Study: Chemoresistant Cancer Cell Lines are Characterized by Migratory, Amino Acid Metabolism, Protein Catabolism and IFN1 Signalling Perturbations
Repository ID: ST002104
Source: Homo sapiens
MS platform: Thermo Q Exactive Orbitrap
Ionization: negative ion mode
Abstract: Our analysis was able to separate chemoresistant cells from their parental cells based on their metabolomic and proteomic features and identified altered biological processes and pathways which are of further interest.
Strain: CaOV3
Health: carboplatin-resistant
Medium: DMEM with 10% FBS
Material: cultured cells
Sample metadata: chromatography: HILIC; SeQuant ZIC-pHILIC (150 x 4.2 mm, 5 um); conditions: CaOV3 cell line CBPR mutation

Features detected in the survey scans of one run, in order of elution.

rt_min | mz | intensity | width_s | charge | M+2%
14.43 | 438.9080 | 7.6e5 | 10 | - | -
14.43 | 444.9554 | 7.6e5 | 5 | - | -
14.43 | 566.8522 | 7.3e5 | 13 | - | -
14.43 | 542.8916 | 7.2e5 | 14 | - | -
14.43 | 593.9108 | 6.6e5 | 8 | - | -
14.43 | 85.0293 | 5.7e5 | 9 | - | -
14.43 | 574.8174 | 5.5e5 | 17 | - | -
14.44 | 474.9663 | 2.1e6 | 14 | - | -
14.44 | 292.9240 | 1.9e6 | 15 | - | -
14.44 | 390.9842 | 1.8e6 | 14 | - | -
14.44 | 693.7904 | 1.7e6 | 16 | - | -
14.44 | 569.9399 | 9.9e5 | 15 | - | -
14.44 | 258.9420 | 8.1e5 | 15 | - | -
14.44 | 315.9665 | 6.3e5 | 6 | - | -
14.44 | 288.9914 | 5.7e5 | 11 | - | -
14.46 | 153.0167 | 4.0e6 | 17 | - | -
14.46 | 142.9959 | 2.1e6 | 15 | - | -
14.46 | 190.9546 | 2.0e6 | 60 | - | -
14.46 | 496.9482 | 1.6e6 | 12 | - | -
14.46 | 176.0438 | 1.5e6 | 14 | - | -
14.46 | 328.9838 | 1.4e6 | 12 | - | -
14.46 | 426.9261 | 1.4e6 | 16 | - | -
14.46 | 362.8906 | 1.2e6 | 15 | - | -
14.46 | 127.0511 | 1.1e6 | 14 | - | -
14.46 | 384.9342 | 1.1e6 | 14 | - | -
14.46 | 268.9628 | 1.1e6 | 16 | - | -
14.46 | 206.9882 | 1.1e6 | 15 | - | -
14.46 | 498.9274 | 1.0e6 | 16 | - | -
14.46 | 285.0201 | 9.6e5 | 15 | - | -
14.46 | 87.0086 | 9.3e5 | 20 | - | -
14.46 | 300.9525 | 8.2e5 | 22 | - | -
14.46 | 188.0205 | 8.0e5 | 8 | - | -
14.46 | 622.9202 | 7.4e5 | 11 | - | -
14.46 | 748.8929 | 6.9e5 | 6 | - | -
14.46 | 219.0481 | 6.9e5 | 12 | - | -
14.46 | 183.0269 | 6.3e5 | 9 | - | -
14.46 | 205.0091 | 6.1e5 | 9 | - | -
14.47 | 359.1191 | 4.0e6 | 14 | 1 | -
14.47 | 377.9008 | 2.8e6 | 41 | - | -
14.47 | 245.0275 | 2.5e6 | 15 | - | -
14.47 | 290.9449 | 2.5e6 | 16 | - | -
14.47 | 94.9246 | 2.1e6 | 5 | - | -
14.47 | 352.9449 | 2.0e6 | 17 | - | -
14.47 | 307.0019 | 1.8e6 | 17 | - | -
14.47 | 580.9296 | 1.5e6 | 10 | - | -
14.47 | 127.0011 | 1.5e6 | 14 | - | -
14.47 | 430.8777 | 1.4e6 | 17 | - | -
14.47 | 203.0171 | 1.4e6 | 15 | - | -
14.47 | 647.8715 | 1.4e6 | 20 | - | -
14.47 | 527.9487 | 1.3e6 | 15 | - | -
14.47 | 664.9124 | 1.2e6 | 14 | - | -
14.47 | 263.0382 | 1.1e6 | 19 | - | -
14.47 | 686.8943 | 1.1e6 | 10 | - | -
14.47 | 369.0021 | 1.1e6 | 16 | - | -
14.47 | 516.9573 | 9.2e5 | 15 | - | -
14.47 | 296.9210 | 8.4e5 | 34 | - | -
14.47 | 485.9569 | 7.8e5 | 18 | - | -
14.47 | 210.0381 | 7.2e5 | 12 | - | -
14.47 | 171.0273 | 6.6e5 | 13 | - | -
14.47 | 706.9021 | 6.6e5 | 10 | - | -
14.47 | 493.9360 | 6.1e5 | 5 | - | -
14.47 | 381.1008 | 6.0e5 | 8 | - | -
14.47 | 627.8174 | 5.7e5 | 9 | - | -
14.47 | 308.9812 | 5.7e5 | 16 | - | -
14.49 | 311.9298 | 4.2e6 | 47 | - | -
14.49 | 92.9276 | 4.0e6 | 5 | - | -
14.49 | 183.9837 | 3.8e6 | 85 | - | -
14.49 | 354.9236 | 2.1e6 | 15 | - | -
14.49 | 149.0453 | 1.8e6 | 16 | - | -
14.49 | 223.0197 | 1.0e6 | 14 | - | -
14.49 | 395.9258 | 8.2e5 | 17 | - | -
14.49 | 412.9658 | 7.8e5 | 19 | - | -
14.49 | 142.0119 | 7.4e5 | 6 | - | -
14.49 | 695.9131 | 6.7e5 | 8 | - | -
14.50 | 218.9495 | 2.1e6 | 20 | - | -
14.50 | 125.9932 | 1.8e6 | 15 | - | -
14.50 | 344.8779 | 1.2e6 | 26 | - | -
14.50 | 429.3963 | 8.9e5 | 16 | - | -
14.50 | 455.9472 | 8.6e5 | 13 | - | -
14.50 | 377.8630 | 8.1e5 | 23 | - | -
14.50 | 270.9422 | 7.9e5 | 16 | - | -
14.50 | 200.0538 | 7.8e5 | 16 | - | -
14.50 | 418.4059 | 7.6e5 | 7 | - | -
14.50 | 642.9304 | 7.6e5 | 13 | - | -
14.50 | 245.0015 | 6.9e5 | 16 | - | -
14.50 | 99.0061 | 6.5e5 | 19 | - | -
14.52 | 157.0364 | 1.5e6 | 15 | - | -
14.52 | 407.4148 | 7.7e5 | 11 | - | -
14.53 | 563.8898 | 2.5e6 | 17 | - | -
14.53 | 418.8562 | 9.7e5 | 27 | - | -
14.53 | 859.7992 | 8.3e5 | 5 | - | -
14.53 | 466.8962 | 7.1e5 | 7 | - | -
14.55 | 457.9253 | 4.3e6 | 15 | - | -
14.55 | 541.9073 | 2.3e6 | 13 | - | -
14.55 | 391.9529 | 2.3e6 | 14 | - | -
14.55 | 413.9610 | 1.6e6 | 15 | - | -
14.55 | 515.8841 | 8.3e5 | 12 | - | -
14.55 | 236.0771 | 7.2e5 | 14 | - | -
14.55 | 461.8827 | 7.0e5 | 18 | - | -
14.56 | 224.0149 | 3.1e6 | 13 | - | -
14.56 | 519.9257 | 1.9e6 | 13 | - | -
14.56 | 497.9455 | 1.3e6 | 14 | - | -
14.56 | 860.6997 | 9.3e5 | 22 | - | -
14.56 | 281.9734 | 5.7e5 | 9 | - | -
14.56 | 393.8602 | 5.6e5 | 7 | - | -
14.56 | 581.9273 | 5.5e5 | 5 | - | -
14.58 | 329.9789 | 2.9e6 | 12 | - | -
14.58 | 376.4142 | 1.7e6 | 13 | - | -
14.58 | 669.8518 | 1.1e6 | 16 | - | -
14.58 | 625.8885 | 7.7e5 | 10 | - | -
14.59 | 140.0327 | 2.7e6 | 15 | - | -
14.59 | 435.9428 | 2.6e6 | 15 | - | -
14.59 | 197.9914 | 2.1e6 | 13 | - | -
14.59 | 376.8650 | 1.9e6 | 14 | - | -
14.59 | 583.9501 | 1.8e6 | 15 | - | -
14.59 | 303.9555 | 1.6e6 | 16 | - | -
14.59 | 409.9191 | 1.2e6 | 14 | - | -
14.59 | 355.9190 | 1.0e6 | 35 | - | -
14.59 | 621.8492 | 8.5e5 | 6 | - | -
14.59 | 493.9019 | 7.6e5 | 12 | - | -
14.59 | 199.9883 | 7.3e5 | 7 | - | -
14.59 | 307.9975 | 7.0e5 | 9 | - | -
14.59 | 305.9523 | 6.3e5 | 8 | - | -
14.59 | 304.9395 | 6.1e5 | 14 | - | -
14.61 | 375.4537 | 1.7e6 | 12 | - | -
14.61 | 343.9479 | 1.0e6 | 12 | - | -
14.61 | 467.9310 | 6.7e5 | 10 | - | -
14.61 | 339.9319 | 6.6e5 | 8 | - | -
14.61 | 599.8669 | 6.1e5 | 9 | - | -
14.61 | 288.9645 | 5.7e5 | 17 | - | -
14.62 | 178.0064 | 2.1e6 | 14 | - | -
14.62 | 237.9838 | 1.6e6 | 11 | - | -
14.62 | 645.9503 | 1.2e6 | 11 | - | -
14.62 | 667.9302 | 9.5e5 | 15 | - | -
14.62 | 534.3994 | 9.3e5 | 10 | - | -
14.62 | 387.9375 | 9.1e5 | 11 | - | -
14.62 | 689.9111 | 9.0e5 | 9 | - | -
14.62 | 361.9140 | 8.4e5 | 13 | - | -
14.62 | 259.0908 | 8.3e5 | 10 | - | -
14.62 | 468.4051 | 7.2e5 | 12 | - | -
14.62 | 255.9498 | 7.0e5 | 12 | - | -
14.62 | 471.9198 | 6.8e5 | 11 | - | -
14.62 | 449.9123 | 6.2e5 | 7 | - | -
14.64 | 344.4534 | 1.6e6 | 13 | - | -
14.64 | 535.9441 | 1.2e6 | 13 | - | -
14.64 | 492.4084 | 1.2e6 | 8 | - | -
14.64 | 776.7183 | 1.2e6 | 24 | - | -
14.65 | 128.0324 | 3.6e6 | 13 | - | -
14.65 | 477.9869 | 3.5e6 | 12 | 1 | -
14.65 | 561.9683 | 2.9e6 | 13 | - | -
14.65 | 386.4446 | 2.4e6 | 13 | - | -
14.65 | 511.8960 | 2.2e6 | 12 | - | -
14.65 | 172.0225 | 2.1e6 | 9 | - | -
14.65 | 481.4179 | 1.9e6 | 10 | - | -
14.65 | 539.9875 | 1.8e6 | 14 | - | -
14.65 | 194.0044 | 1.6e6 | 12 | - | -
14.65 | 415.4241 | 1.3e6 | 7 | 1 | -
14.65 | 439.4268 | 1.3e6 | 15 | - | -
14.65 | 551.8896 | 1.1e6 | 10 | - | -
14.65 | 362.4422 | 7.3e5 | 9 | - | -
14.65 | 389.9723 | 5.5e5 | 11 | - | -
14.67 | 456.0051 | 4.4e6 | 13 | 1 | -
14.67 | 339.9611 | 3.7e6 | 11 | - | -
14.67 | 436.8438 | 3.5e6 | 33 | - | -
14.67 | 434.0233 | 2.0e6 | 13 | - | -
14.67 | 428.4359 | 1.8e6 | 12 | - | -
14.67 | 291.9559 | 1.4e6 | 14 | - | -
14.67 | 383.9508 | 1.4e6 | 13 | - | -
14.67 | 518.0060 | 1.0e6 | 11 | - | -
14.67 | 617.8610 | 1.0e6 | 8 | - | -
14.67 | 457.4153 | 9.7e5 | 13 | - | -
14.67 | 394.0046 | 8.5e5 | 14 | - | -
14.67 | 173.8310 | 8.5e5 | 18 | - | -
14.67 | 367.9897 | 8.3e5 | 16 | - | -
14.67 | 397.8602 | 7.9e5 | 12 | - | -
14.67 | 510.3964 | 7.8e5 | 9 | - | -
14.67 | 153.5323 | 7.8e5 | 6 | - | -
14.67 | 182.0585 | 7.4e5 | 16 | - | -
14.68 | 407.9986 | 3.0e6 | 11 | - | -
14.68 | 405.9328 | 2.7e6 | 10 | - | -
14.68 | 412.0401 | 1.8e6 | 11 | - | -
14.68 | 429.9814 | 1.7e6 | 12 | - | -
14.68 | 333.4627 | 1.6e6 | 13 | - | -
14.68 | 409.9960 | 1.1e6 | 12 | - | -
14.68 | 171.8340 | 1.0e6 | 13 | - | -
14.68 | 465.9567 | 9.1e5 | 16 | - | -
14.68 | 816.7114 | 8.2e5 | 26 | - | -
14.68 | 491.9805 | 7.9e5 | 9 | - | -
14.68 | 287.8936 | 7.0e5 | 28 | - | -
14.68 | 508.1208 | 7.0e5 | 10 | - | -
14.68 | 1046.6046 | 6.1e5 | 11 | - | -
14.68 | 587.3813 | 5.7e5 | 7 | - | -
14.68 | 350.0211 | 5.7e5 | 15 | - | -
14.70 | 174.8282 | 4.4e6 | 17 | - | -
14.70 | 212.0148 | 3.8e6 | 12 | - | -
14.70 | 145.9988 | 3.7e6 | 12 | - | -
14.70 | 185.9913 | 2.0e6 | 12 | - | -
14.70 | 251.9631 | 1.7e6 | 11 | - | -
14.70 | 176.8256 | 1.3e6 | 16 | - | -
14.70 | 566.7875 | 1.3e6 | 30 | - | -
14.70 | 357.9268 | 1.3e6 | 10 | - | -
14.70 | 147.9959 | 1.3e6 | 12 | - | -
14.70 | 372.8582 | 1.2e6 | 26 | - | -
14.70 | 366.0319 | 9.4e5 | 11 | - | -
14.70 | 712.7452 | 7.7e5 | 24 | - | -
14.70 | 571.9196 | 7.4e5 | 13 | - | -
14.70 | 397.9203 | 6.6e5 | 12 | - | -
14.70 | 501.8167 | 6.2e5 | 13 | - | -
14.72 | 343.8788 | 2.7e6 | 29 | - | -
14.72 | 364.0351 | 2.2e6 | 11 | - | -
14.72 | 445.9253 | 1.9e6 | 10 | - | -
14.72 | 244.0587 | 1.5e6 | 15 | - | -
14.72 | 513.9623 | 1.4e6 | 14 | - | -
14.72 | 268.1035 | 1.2e6 | 12 | - | -
14.72 | 445.9726 | 1.2e6 | 16 | - | -
14.72 | 670.7544 | 1.2e6 | 30 | - | -
14.72 | 373.8567 | 1.1e6 | 23 | - | -
14.72 | 404.4328 | 8.7e5 | 15 | - | -
14.72 | 606.7801 | 8.3e5 | 23 | - | -
14.72 | 163.5254 | 8.1e5 | 6 | - | -
14.72 | 487.9380 | 7.6e5 | 13 | - | -
14.72 | 425.8396 | 6.3e5 | 15 | - | -
14.72 | 412.0149 | 5.6e5 | 12 | - | -
14.72 | 359.9241 | 5.5e5 | 5 | - | -
14.73 | 604.7813 | 2.0e6 | 25 | - | -
14.73 | 710.7466 | 1.4e6 | 21 | - | -
14.73 | 542.8093 | 1.1e6 | 32 | - | -
14.73 | 463.8927 | 1.1e6 | 6 | - | -
14.73 | 319.8760 | 1.1e6 | 18 | - | -
14.73 | 183.4911 | 1.0e6 | 16 | - | -
14.73 | 272.0885 | 1.0e6 | 14 | - | -
14.73 | 489.3030 | 9.4e5 | 43 | - | -
14.73 | 520.8262 | 8.3e5 | 29 | - | -
14.73 | 619.9261 | 8.2e5 | 12 | - | -
14.73 | 393.8592 | 8.0e5 | 12 | - | -
14.73 | 247.9010 | 7.7e5 | 34 | - | -
14.73 | 431.9778 | 6.5e5 | 10 | - | -
14.73 | 520.7803 | 5.7e5 | 12 | - | -
14.75 | 220.9184 | 2.9e6 | 34 | - | -
14.75 | 414.8615 | 2.7e6 | 31 | - | -
14.75 | 487.3049 | 2.6e6 | 43 | 2 | -
14.75 | 443.9751 | 2.0e6 | 14 | - | -
14.75 | 416.8596 | 1.1e6 | 29 | - | -
14.75 | 323.8819 | 1.1e6 | 6 | - | -
14.75 | 406.8425 | 1.1e6 | 13 | - | -
14.75 | 402.8349 | 8.2e5 | 21 | - | -
14.75 | 187.9883 | 6.7e5 | 13 | - | -
14.75 | 180.9519 | 6.6e5 | 11 | - | -
14.75 | 421.3990 | 5.6e5 | 7 | - | -
14.75 | 162.9527 | 5.5e5 | 8 | - | -
14.76 | 330.8799 | 2.9e6 | 31 | - | -
14.76 | 500.8153 | 2.3e6 | 26 | - | -
14.76 | 143.9912 | 1.1e6 | 63 | - | -
14.76 | 484.7972 | 8.2e5 | 7 | - | -
14.76 | 503.9305 | 6.9e5 | 10 | - | -
14.78 | 730.7091 | 1.2e6 | 14 | - | -
14.78 | 498.7580 | 9.6e5 | 20 | - | -
14.78 | 713.4727 | 9.3e5 | 23 | - | -
14.78 | 768.7049 | 8.9e5 | 8 | - | -
14.79 | 728.7141 | 1.2e6 | 27 | - | -
14.79 | 417.7942 | 1.1e6 | 5 | - | -
14.79 | 438.8422 | 1.1e6 | 39 | - | -
14.79 | 454.8117 | 1.0e6 | 10 | - | -
14.79 | 439.8002 | 1.0e6 | 15 | - | -
14.79 | 401.8366 | 8.5e5 | 16 | - | -
14.79 | 501.9329 | 7.6e5 | 13 | - | -
14.79 | 458.7914 | 6.8e5 | 9 | - | -
14.79 | 181.9295 | 6.3e5 | 12 | - | -
14.81 | 498.8178 | 4.6e6 | 31 | - | -
14.81 | 460.8223 | 2.6e6 | 32 | - | -
14.81 | 622.7483 | 2.1e6 | 22 | - | -
14.81 | 483.8656 | 1.3e6 | 35 | - | -
14.81 | 662.7407 | 1.3e6 | 16 | - | -
14.81 | 430.8158 | 1.1e6 | 14 | - | -
14.81 | 464.8011 | 8.4e5 | 20 | - | -
14.81 | 435.8225 | 7.7e5 | 19 | - | -
14.81 | 357.8385 | 7.1e5 | 8 | - | -
14.81 | 423.8346 | 6.9e5 | 9 | - | -
14.81 | 466.7665 | 6.3e5 | 7 | - | -
14.81 | 455.8175 | 6.1e5 | 15 | - | -
14.81 | 488.8382 | 6.1e5 | 10 | - | -
14.81 | 720.7005 | 5.9e5 | 5 | - | -
14.81 | 320.8748 | 5.5e5 | 13 | - | -
14.82 | 518.7816 | 2.9e6 | 23 | - | -
14.82 | 494.8046 | 2.8e6 | 29 | - | -
14.82 | 329.8958 | 1.8e6 | 38 | - | -
14.82 | 411.8196 | 1.7e6 | 16 | - | -
14.82 | 493.7808 | 1.4e6 | 9 | - | -
14.82 | 405.8437 | 1.1e6 | 26 | - | -
14.82 | 378.8332 | 1.1e6 | 13 | - | -
14.82 | 264.9083 | 1.0e6 | 19 | - | -
14.82 | 225.9287 | 8.6e5 | 41 | - | -
14.82 | 441.7974 | 8.3e5 | 18 | - | -
14.82 | 328.8594 | 8.0e5 | 11 | - | -
14.82 | 261.1372 | 7.3e5 | 48 | - | -
14.82 | 554.7593 | 6.7e5 | 13 | - | -
14.82 | 342.8692 | 6.3e5 | 12 | - | -
14.84 | 576.7399 | 2.6e6 | 15 | - | -
14.84 | 127.8971 | 2.6e6 | 12 | - | -
14.84 | 382.8397 | 1.3e6 | 19 | - | -
14.84 | 664.7388 | 1.0e6 | 21 | - | -
14.84 | 222.9154 | 9.9e5 | 19 | - | -
14.84 | 332.8771 | 9.5e5 | 35 | - | -
14.84 | 436.7922 | 9.5e5 | 12 | - | -
14.84 | 407.8119 | 9.3e5 | 13 | - | -
14.84 | 386.8179 | 9.1e5 | 13 | - | -
14.84 | 448.7942 | 8.6e5 | 18 | - | -
14.84 | 369.8883 | 8.4e5 | 21 | - | -
14.84 | 329.8581 | 7.9e5 | 9 | - | -
14.84 | 358.8370 | 7.7e5 | 11 | - | -
14.84 | 415.7968 | 7.5e5 | 9 | - | -
14.84 | 460.7945 | 7.5e5 | 20 | - | -
14.84 | 429.8085 | 6.8e5 | 8 | - | -
14.84 | 377.8340 | 6.4e5 | 9 | - | -
14.84 | 447.7716 | 6.0e5 | 11 | - | -
14.84 | 448.9431 | 5.8e5 | 14 | - | -
14.84 | 96.9725 | 5.5e5 | 6 | - | -
14.84 | 448.8716 | 5.5e5 | 8 | - | -
14.84 | 305.8586 | 5.5e5 | 14 | - | -
14.85 | 556.7758 | 1.9e6 | 21 | - | -
14.85 | 114.9361 | 1.9e6 | 9 | - | -
14.85 | 558.7736 | 1.6e6 | 17 | - | -
14.85 | 116.9343 | 1.2e6 | 11 | - | -
14.85 | 94.9219 | 1.1e6 | 13 | - | -
14.85 | 354.8327 | 7.6e5 | 13 | - | -
14.85 | 423.7697 | 6.9e5 | 13 | - | -
14.85 | 488.7700 | 6.4e5 | 12 | - | -
14.85 | 503.7330 | 5.8e5 | 6 | - | -
14.85 | 506.7943 | 5.6e5 | 24 | - | -
14.87 | 445.7750 | 1.3e6 | 16 | - | -
14.87 | 431.8151 | 1.1e6 | 15 | - | -
14.87 | 552.7638 | 1.0e6 | 27 | - | -
14.87 | 475.7530 | 1.0e6 | 8 | - | -
14.87 | 437.7907 | 9.8e5 | 14 | - | -
14.87 | 674.6929 | 9.5e5 | 7 | - | -
14.87 | 489.7724 | 8.7e5 | 5 | - | -
14.87 | 575.7433 | 8.7e5 | 12 | - | -
14.87 | 477.8501 | 7.7e5 | 24 | - | -
14.87 | 522.7595 | 7.3e5 | 11 | - | -
14.87 | 363.8144 | 7.0e5 | 7 | - | -
14.87 | 484.7237 | 5.7e5 | 16 | - | -
14.87 | 618.7305 | 5.6e5 | 20 | - | -
14.87 | 394.7897 | 5.5e5 | 7 | - | -
14.88 | 157.9600 | 2.1e6 | 38 | - | -
14.88 | 440.7988 | 1.4e6 | 14 | - | -
14.88 | 387.8163 | 9.7e5 | 20 | - | -
14.88 | 387.8546 | 6.6e5 | 31 | - | -
14.88 | 834.6768 | 6.6e5 | 21 | - | -
14.88 | 578.6794 | 6.6e5 | 14 | - | -
14.88 | 459.8274 | 6.6e5 | 11 | - | -
14.88 | 430.7265 | 5.9e5 | 10 | - | -
14.88 | 474.7540 | 5.8e5 | 9 | - | -
14.88 | 444.7759 | 5.6e5 | 8 | - | -
14.88 | 482.7943 | 5.5e5 | 9 | - | -
14.90 | 159.9570 | 9.5e5 | 39 | - | -
14.90 | 265.9214 | 8.9e5 | 22 | - | -
14.90 | 463.8035 | 8.2e5 | 19 | - | -
14.90 | 465.7687 | 8.0e5 | 10 | - | -
14.90 | 493.8163 | 7.2e5 | 11 | - | -
14.90 | 331.8931 | 7.2e5 | 14 | - | -
14.90 | 428.8120 | 7.2e5 | 7 | - | -
14.90 | 628.6827 | 6.3e5 | 8 | - | -
14.90 | 446.7978 | 6.1e5 | 6 | - | -
14.91 | 223.9317 | 2.1e6 | 37 | - | -
14.91 | 435.8594 | 1.0e6 | 22 | - | -
14.91 | 321.8828 | 9.4e5 | 20 | - | -
14.91 | 488.8041 | 7.7e5 | 21 | - | -
14.91 | 283.8874 | 7.0e5 | 32 | - | -
14.93 | 263.9242 | 2.3e6 | 38 | - | -
14.93 | 392.7929 | 8.5e5 | 17 | - | -
14.93 | 388.8147 | 7.8e5 | 19 | - | -
14.93 | 197.9080 | 7.8e5 | 30 | - | -
14.93 | 421.7734 | 7.6e5 | 13 | - | -
14.93 | 304.9396 | 7.4e5 | 16 | - | -
14.93 | 384.8081 | 7.1e5 | 15 | - | -
14.93 | 434.8579 | 7.1e5 | 13 | - | -
14.93 | 520.9130 | 6.8e5 | 13 | - | -
14.93 | 208.9208 | 5.7e5 | 17 | - | -
14.93 | 692.6589 | 5.7e5 | 10 | - | -
14.94 | 117.9675 | 1.9e6 | 37 | - | -
14.94 | 196.9128 | 9.0e5 | 16 | - | -
14.94 | 239.0117 | 7.3e5 | 21 | - | -
14.94 | 596.6460 | 7.2e5 | 11 | - | -
14.94 | 238.9031 | 6.0e5 | 25 | - | -
14.94 | 530.6741 | 5.8e5 | 11 | - | -
14.94 | 174.9308 | 5.6e5 | 11 | - | -
14.96 | 236.9052 | 1.1e6 | 20 | - | -
14.96 | 517.7845 | 9.9e5 | 21 | - | -
14.96 | 332.9639 | 9.5e5 | 13 | - | -
14.96 | 215.0680 | 9.3e5 | 9 | - | -
14.96 | 518.8506 | 7.1e5 | 13 | - | -
14.96 | 119.9645 | 7.0e5 | 33 | - | -
14.96 | 554.8392 | 6.8e5 | 13 | - | -
14.96 | 496.8835 | 6.7e5 | 16 | - | -
14.96 | 125.9932 | 6.2e5 | 10 | - | -
14.96 | 96.9725 | 5.5e5 | 16 | - | -
14.97 | 175.0439 | 3.2e6 | 12 | - | -
14.97 | 128.9723 | 1.6e6 | 22 | - | -
14.97 | 418.9644 | 1.5e6 | 16 | - | -
14.97 | 532.8619 | 8.2e5 | 9 | - | -
